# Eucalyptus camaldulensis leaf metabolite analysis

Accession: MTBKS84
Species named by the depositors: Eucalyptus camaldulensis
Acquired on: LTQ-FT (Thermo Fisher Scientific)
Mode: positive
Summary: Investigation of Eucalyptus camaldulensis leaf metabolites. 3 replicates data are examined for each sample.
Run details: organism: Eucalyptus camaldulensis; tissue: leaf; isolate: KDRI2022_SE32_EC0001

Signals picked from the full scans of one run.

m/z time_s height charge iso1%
507.242 1987 2.1e4 - -
379.101 1987 1.6e4 - -
359.745 1987 1.6e4 - -
374.145 1987 1.5e4 - -
882.351 1987 1.4e4 - -
481.171 1987 1.1e4 - -
1045.378 1988 1.9e4 - -
485.193 1992 3.5e4 - -
580.261 1992 3.0e4 - -
702.248 1992 2.6e4 2 60
991.314 1992 1.9e4 - -
969.335 1992 1.7e4 - -
502.219 1992 1.3e4 - -
585.217 1994 7.1e4 1 18
563.234 1994 5.8e4 - -
333.082 1994 5.1e4 - -
504.176 1994 3.5e4 - -
746.275 1994 3.1e4 2 94
409.184 1994 2.5e4 - -
315.071 1994 1.8e4 - -
627.230 1994 1.4e4 - -
986.359 1994 1.4e4 - -
569.155 1994 1.3e4 - -
505.193 1996 2.9e4 - -
323.618 1996 2.0e4 - -
524.689 1996 1.8e4 - -
303.105 1996 1.7e4 - -
1093.479 1996 1.7e4 1 79
502.222 1996 1.5e4 - -
667.299 1998 1.5e4 - -
471.235 1998 1.2e4 - -
811.922 1998 1.1e4 - -
466.250 2000 3.7e4 - -
521.200 2000 2.1e4 - -
449.224 2000 1.5e4 - -
427.194 2000 1.5e4 - -
705.394 2000 1.2e4 - -
235.608 2000 1.2e4 - -
422.239 2000 1.1e4 - -
525.159 2000 1.1e4 - -
